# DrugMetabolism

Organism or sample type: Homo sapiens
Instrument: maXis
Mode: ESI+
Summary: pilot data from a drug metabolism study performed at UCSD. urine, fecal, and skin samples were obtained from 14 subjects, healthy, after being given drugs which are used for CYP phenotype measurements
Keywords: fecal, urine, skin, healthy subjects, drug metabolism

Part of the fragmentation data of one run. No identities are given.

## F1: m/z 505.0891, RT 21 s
strong (>30%): 337.061
medium (5-30%): 338.067 315.071
weak (<5%): 359.041 339.063 149.036 279.055 293.065

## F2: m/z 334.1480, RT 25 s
strong (>30%): 279.056 203.052 80.029 161.011 314.089 226.038 204.061 306.084 184.054 175.044 176.958 138.053 250.101 203.028 249.031 292.951 219.874 247.057

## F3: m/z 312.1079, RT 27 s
strong (>30%): 150.056 182.040 276.084 205.000 125.106 257.072 250.091 274.032 144.065 132.102 184.976 194.063 270.709 260.010
medium (5-30%): 151.040

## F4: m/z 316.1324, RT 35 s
strong (>30%): 196.095 143.040 269.079 316.132 75.920 197.102
medium (5-30%): 218.948 230.881 288.923

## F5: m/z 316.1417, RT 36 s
strong (>30%): 196.094
medium (5-30%): 257.070 197.099 143.034 82.942 140.067 213.079

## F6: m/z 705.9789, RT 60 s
strong (>30%): 644.009
medium (5-30%): 645.017 705.982 602.028 643.430 86.092
weak (<5%): 83.020 385.000 565.817 626.443

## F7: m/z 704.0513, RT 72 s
strong (>30%): 644.011
medium (5-30%): 645.019 642.886
weak (<5%): 616.801 583.803

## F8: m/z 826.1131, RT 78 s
strong (>30%): 622.029
medium (5-30%): 205.093 644.013 188.069 623.040 206.101 621.932 645.005 622.981 354.057 675.888 620.301 629.171 135.002 189.073 214.898 477.980
weak (<5%): 615.133

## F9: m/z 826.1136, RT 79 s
strong (>30%): 622.029 623.030
medium (5-30%): 205.098 188.072 249.061 557.941 384.973 622.849 744.803 644.024 621.886 539.999 640.010 292.949 606.919 642.976 742.935 175.029

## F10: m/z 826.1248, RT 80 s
strong (>30%): 622.030 205.097
medium (5-30%): 188.072 623.022 643.999 747.013 416.906 621.976 212.003 748.852 203.049 743.454 206.095 622.944 189.076 295.058 624.037 725.754

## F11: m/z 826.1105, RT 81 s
strong (>30%): 622.031
medium (5-30%): 188.072 644.018 623.023 249.058 170.063 205.100 305.054 425.964 223.007 264.823 258.893 189.070 205.132 552.998 648.867 412.865 636.798

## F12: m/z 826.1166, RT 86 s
strong (>30%): 622.027 188.072
medium (5-30%): 205.096 623.038 206.103 624.032 540.005 249.058 312.937
weak (<5%): 398.877 82.945 482.864 189.075

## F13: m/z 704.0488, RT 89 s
strong (>30%): 644.008
medium (5-30%): 335.004 645.026 237.960 644.995 569.067 249.064 409.070 628.131 402.893 602.031 261.058
weak (<5%): 566.839 646.026 430.968 451.130 490.857 684.859

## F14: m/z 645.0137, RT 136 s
strong (>30%): 232.983 374.900 99.007 435.130 548.758 585.128 272.928 327.972 381.926 480.978 374.958 433.038 611.463 519.967 529.005 393.817 499.021 374.872

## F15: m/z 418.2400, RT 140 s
strong (>30%): 328.671 412.236 196.144 276.188 227.102 329.173 241.138 353.177 129.104 242.147 232.990
medium (5-30%): 257.157 285.192 240.132 285.699 282.175 281.183 325.212

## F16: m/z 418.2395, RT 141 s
strong (>30%): 412.242 329.176 285.196 276.184 328.671 200.178 101.076 196.140 239.152 281.183
medium (5-30%): 334.190 288.176 333.195 298.185 338.213 227.119 413.192 347.719

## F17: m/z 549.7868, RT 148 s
strong (>30%): 549.791
medium (5-30%): 324.136 175.117 325.155 165.080 110.071 202.132 316.127 138.063 296.149 488.314 518.136 525.041
weak (<5%): 170.057 173.128 293.011 406.973 271.948

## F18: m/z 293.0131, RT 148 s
strong (>30%): 160.060 108.045 217.969 274.087
medium (5-30%): 250.986

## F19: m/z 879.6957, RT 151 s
strong (>30%): 274.089
medium (5-30%): 292.111 879.694 228.133 126.054 173.131 197.041 201.123 766.425 665.345 256.082 813.256 674.291 807.393 174.130 809.042 596.285 872.733

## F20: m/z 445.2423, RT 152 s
strong (>30%): 201.124 229.118
medium (5-30%): 328.174 129.099 202.125 183.109 277.956 267.981 282.143 324.936 178.914 241.133 269.121 398.944 392.196 141.101 323.990 403.007

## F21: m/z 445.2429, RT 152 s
strong (>30%): 229.117 201.123
medium (5-30%): 328.187 269.123 416.195 230.123 420.146 269.067 184.102 155.079 388.192 212.110 333.944 402.244 121.087 211.116 331.693 175.084

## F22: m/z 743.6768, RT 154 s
strong (>30%): 743.676
medium (5-30%): 737.667 738.002 738.326 680.348 497.198 680.848 578.302 681.340
weak (<5%): 648.300 480.176 504.770 578.810 735.875 736.387 337.152 642.948 230.077

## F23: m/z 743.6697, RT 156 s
strong (>30%): 743.676
medium (5-30%): 680.348 241.138 354.175 578.302 240.134 505.302 676.961 578.341 737.997 611.263 414.219 650.927 497.206 733.000 671.827
weak (<5%): 732.308 268.130

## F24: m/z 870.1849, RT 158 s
strong (>30%): 274.092 292.103
medium (5-30%): 704.395 204.087 293.111 644.022 703.890 126.051 173.128 270.977 756.647 228.135 657.229 842.350 355.178 629.717 108.042 763.049

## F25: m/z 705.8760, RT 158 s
strong (>30%): 644.010
medium (5-30%): 568.323 201.124 611.309 169.134 297.193 173.125 608.826 254.146 421.241 557.793 644.996 285.126 555.324 447.223 420.740 456.255 568.985

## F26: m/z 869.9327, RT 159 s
strong (>30%): 274.090 204.082
medium (5-30%): 292.103 352.947 675.137 228.138 173.127 300.196 658.801 711.406 757.382 847.472 622.818 809.094 276.088 645.039 179.032 412.215

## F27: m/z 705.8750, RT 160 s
strong (>30%): 644.013
medium (5-30%): 567.994 645.024 686.403 630.063 491.773 613.664 643.957 703.886 300.937 600.104 520.285 695.886 685.885 306.905 412.215 498.531 554.297

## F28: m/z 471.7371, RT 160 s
strong (>30%): 86.097 132.100 397.187 245.185
medium (5-30%): 306.118 173.131 341.145 397.679 296.148 391.687 376.936 87.097 214.099 201.125 383.718 448.698 349.661 333.114

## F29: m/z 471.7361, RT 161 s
strong (>30%): 86.096 132.101 371.020 173.131
medium (5-30%): 229.102 356.112 376.974 156.083 462.737 196.148 199.084 253.132 288.101 308.114 350.144 120.072 453.343 155.110

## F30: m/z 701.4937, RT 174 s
strong (>30%): 644.014
medium (5-30%): 701.492 645.013 624.828 665.228 497.897 562.849 541.854 583.883 526.981 624.867 566.843 337.095 646.006 692.934 494.856
weak (<5%): 360.892 539.042

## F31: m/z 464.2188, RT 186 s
strong (>30%): 464.214 288.156
medium (5-30%): 297.120 171.043 376.999 80.918 292.123 404.185 173.077 302.179 379.082 295.079 419.003
weak (<5%): 211.129 349.961 424.812 135.010 253.140

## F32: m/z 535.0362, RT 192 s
strong (>30%): 535.040
medium (5-30%): 348.972 357.247 360.215 533.036 417.123 533.274 221.131 430.837 516.278 467.024 261.011 341.289 398.902 470.276 519.213 144.078 346.174

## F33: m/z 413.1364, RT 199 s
strong (>30%): 142.939
medium (5-30%): 119.085 317.659 153.996 215.142 336.991 312.868 340.164 284.922 80.949 244.175 288.925 393.283
weak (<5%): 308.101

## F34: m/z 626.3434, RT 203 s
strong (>30%): 623.034 624.036
medium (5-30%): 414.292 432.308 541.001 414.316 311.947 476.991 395.975 622.038 289.954
weak (<5%): 228.894 339.268 454.356 623.263 275.934 467.908 133.087

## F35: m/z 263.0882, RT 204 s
strong (>30%): 263.087
medium (5-30%): 245.079 194.943 223.034 209.119

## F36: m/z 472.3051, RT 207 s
strong (>30%): 472.309
medium (5-30%): 175.113 173.130 332.272 358.090 430.291 158.901 247.057 411.027
weak (<5%): 379.141 170.996 415.308 371.179 310.951 344.050 370.092

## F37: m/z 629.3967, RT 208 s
strong (>30%): 381.316 399.327 432.321 417.342 414.298
medium (5-30%): 418.335 415.297 433.313 575.348 321.256 131.084 193.811 424.948 95.079 573.723 526.723 271.140 300.149

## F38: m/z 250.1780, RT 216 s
strong (>30%): 250.177
medium (5-30%): 140.068 183.175 155.800
weak (<5%): 221.120 216.038 239.224

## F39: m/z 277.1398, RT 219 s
strong (>30%): 277.140
medium (5-30%): 275.277 189.016
weak (<5%): 254.940 211.984 224.128 186.940 213.041 243.143 259.162 175.974 253.030 192.842

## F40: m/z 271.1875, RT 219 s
strong (>30%): 271.186
medium (5-30%): 255.160 195.137 137.130 135.077 188.169 194.158 266.133
weak (<5%): 125.862 253.189

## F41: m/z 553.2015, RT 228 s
strong (>30%): 553.198 377.169
medium (5-30%): 221.007 518.095 378.174 148.981 273.132 400.061 213.216 513.847 332.175 452.814 126.032 337.245 377.272
weak (<5%): 189.122 523.170 426.108

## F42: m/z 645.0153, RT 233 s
strong (>30%): 185.101 389.166 643.364 309.178 554.847 599.068 257.019 511.309 612.859 240.231 315.858 484.373 625.124 162.053 580.307 611.268 291.768 523.195

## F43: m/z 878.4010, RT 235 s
strong (>30%): 308.126
medium (5-30%): 593.268 309.129 326.131 594.269

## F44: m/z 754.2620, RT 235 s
strong (>30%): 299.136 584.262 585.264
medium (5-30%): 450.116 300.141 286.133 125.004 211.087 468.128 448.884 451.112 737.245 738.230 736.027 439.210 612.891 636.771 442.884

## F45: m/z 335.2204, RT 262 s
strong (>30%): 335.220
medium (5-30%): 333.242 313.215 317.203 219.055 149.021 219.251 313.134 180.938 82.947 294.196 333.169 137.129 280.152 193.088 333.217 311.104 275.196

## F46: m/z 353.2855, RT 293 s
strong (>30%): 331.301
medium (5-30%): 314.291 313.292 331.248 353.286 77.005 295.235 295.274 351.277 129.070 292.194 163.113 147.080 265.149 80.955 332.299 180.140 316.195

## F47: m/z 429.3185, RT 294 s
strong (>30%): 429.321
medium (5-30%): 311.293 209.106 395.174 245.135 157.999 129.066 396.271 298.255 305.218 400.089 366.008 175.036 357.232 392.331 407.973 261.147 123.082

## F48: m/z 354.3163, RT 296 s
strong (>30%): 331.299 313.292
medium (5-30%): 85.105 349.312 295.280 145.103 147.083 117.073 332.307 131.088 135.115 267.252 314.289 113.131 197.127 113.076 263.233 296.287

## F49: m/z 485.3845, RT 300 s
strong (>30%): 307.262 423.361 482.357 347.261 409.179 127.112 467.368 357.253 167.100 347.202 405.328 429.356 159.117 305.241 465.218 96.088 235.245 358.847

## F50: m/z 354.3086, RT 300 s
strong (>30%): 331.300
medium (5-30%): 313.291 332.300 86.055 77.002 117.086 147.095 95.007 103.058 240.830 313.177 295.262 315.293 339.073 333.302 335.295
weak (<5%): 131.090 175.112

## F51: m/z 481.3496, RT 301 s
strong (>30%): 481.352
medium (5-30%): 429.339 465.356 135.118 226.957 80.950 311.309 478.323 292.231 321.252 403.352 479.256 277.212 417.274 479.334 219.169 177.122 406.352

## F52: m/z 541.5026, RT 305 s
strong (>30%): 541.501
medium (5-30%): 85.101 311.301 435.109 506.314 171.038 262.153 316.276 197.079 331.228 523.479 484.372 524.408 147.085 520.397 250.935 345.261 527.487

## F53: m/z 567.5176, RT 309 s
strong (>30%): 567.519
medium (5-30%): 565.381 281.292 531.306 310.312 550.485 565.565 299.306 242.851 422.370 323.167 528.165 282.277 242.119 117.070 398.249 111.079 121.100

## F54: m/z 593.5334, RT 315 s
strong (>30%): 593.533 575.525
medium (5-30%): 576.517 341.248 414.362 577.529 115.059 137.131 323.238 334.188 197.063 315.746 125.127
weak (<5%): 143.025 425.170 355.076 263.246 305.231

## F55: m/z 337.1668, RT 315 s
strong (>30%): 337.165
medium (5-30%): 197.009 335.153 170.996 211.027 225.042 182.998 174.993 241.054 213.000 198.995 167.039 200.856 221.081 237.116 140.979 139.002 219.142

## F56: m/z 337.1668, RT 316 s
strong (>30%): 337.167 189.005 174.987 199.005
medium (5-30%): 225.043 239.059 231.035 269.096 276.736 181.054 167.033 157.017 172.995 267.095 197.010 203.027 213.012 219.029

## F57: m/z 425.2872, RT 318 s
strong (>30%): 425.289
medium (5-30%): 83.087 235.159 363.285 253.802 254.840 359.330 338.998 405.337 90.982 221.229 387.334 185.887 289.213 367.262 287.240 420.004
weak (<5%): 349.337

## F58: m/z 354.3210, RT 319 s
strong (>30%): 331.303 332.301
medium (5-30%): 354.318 313.294 123.114 77.005 333.301 212.204 296.291 215.015 95.015 231.224 113.076 177.122 257.230 121.068 137.058 352.327

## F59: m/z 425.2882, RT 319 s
strong (>30%): 425.291
medium (5-30%): 387.333 187.109 233.153 405.342 259.201 226.873 277.251 309.172 221.193 409.143 218.923 312.846 364.977 359.334 191.105 395.246 321.094

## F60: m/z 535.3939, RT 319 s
strong (>30%): 535.398 339.253
medium (5-30%): 340.257 533.378 499.328 219.137 501.405 283.204 255.885 467.376 317.208 181.050 86.012 295.216 421.336 201.161 278.159 355.262

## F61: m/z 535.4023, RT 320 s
strong (>30%): 535.394 339.248 533.375
medium (5-30%): 521.421 125.102 282.280 262.927 533.453 485.394 283.184 99.045 500.327 205.161 221.158 533.277 303.234 311.291 209.154

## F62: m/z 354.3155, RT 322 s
strong (>30%): 331.303 332.303 131.092
medium (5-30%): 313.289 296.283 295.283 349.311 95.016 77.004 107.054 113.076 136.088 331.266 147.084 149.103 215.143 155.123 306.137

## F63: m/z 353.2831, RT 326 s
strong (>30%): 353.279 331.305
medium (5-30%): 313.298 131.089 313.165 351.208 151.008 349.189 235.241
weak (<5%): 291.244 201.047 118.080 295.283 99.063 294.262 331.231 75.027 275.105

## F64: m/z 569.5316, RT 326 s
strong (>30%): 569.531
medium (5-30%): 551.523 535.335
weak (<5%): 300.309 552.516 328.341 311.314 117.038 282.280 536.338 90.979 527.316 340.173 533.312 299.248 567.326 221.222 553.520

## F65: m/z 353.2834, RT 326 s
strong (>30%): 331.303 113.078
medium (5-30%): 295.279 313.290 77.007 351.243 115.058 99.064 203.107 80.952 333.323 101.048 260.245 200.909 281.212 330.879 265.101 147.083

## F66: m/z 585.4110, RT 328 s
strong (>30%): 361.229 585.411
medium (5-30%): 361.184 362.244 547.283 302.848 339.252 583.251 251.116 327.223 506.298 324.210 363.232 385.343 565.175 195.100 583.344 265.049

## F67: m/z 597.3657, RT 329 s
strong (>30%): 595.549
medium (5-30%): 391.195 597.367 392.201 577.531 578.550
weak (<5%): 393.203 122.951 393.176 579.525

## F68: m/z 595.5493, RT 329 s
strong (>30%): 595.547
medium (5-30%): 577.537 578.539 557.475 325.255
weak (<5%): 391.193 559.468 593.311 331.298 577.483 593.481 313.296 247.245 575.290 593.421 234.937 578.494 249.255

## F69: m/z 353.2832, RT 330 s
strong (>30%): 331.302
medium (5-30%): 351.285 349.301 129.073 313.292 295.282 332.301 239.222 161.099 113.079 251.274 305.229 131.086 91.051 97.098 330.889 331.265 85.048

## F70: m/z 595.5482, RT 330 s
strong (>30%): 595.551
medium (5-30%): 577.544 592.473 310.309 593.420
weak (<5%): 552.598 575.466 123.040 531.459 578.530 109.104 307.972 82.072 425.307 535.336 171.103 557.473 313.281

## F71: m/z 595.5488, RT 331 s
strong (>30%): 595.549
medium (5-30%): 577.552 391.195 578.539 561.488 561.346 391.226 540.489 95.086 576.465 311.295 425.223 553.325 392.213 237.106 289.262 394.195 593.292

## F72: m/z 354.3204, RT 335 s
strong (>30%): 331.303 354.320 313.293
medium (5-30%): 314.303 332.310 77.006 111.067 113.098 210.154 145.107 99.064 216.927 164.115 149.099 169.142 232.083 350.315 101.039

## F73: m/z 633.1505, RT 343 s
strong (>30%): 633.151
medium (5-30%): 223.060 448.124 357.065 373.112 372.097 332.099 631.465 266.998 149.049 371.107 462.345 225.041 272.916
weak (<5%): 361.039 283.259 433.366 208.030

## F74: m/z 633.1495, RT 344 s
strong (>30%): 633.149
medium (5-30%): 357.065 373.106
weak (<5%): 372.104 355.063 225.065 223.064 374.095 371.096 431.095 287.007 343.099 449.115 297.077 356.069 209.129 238.146 332.106
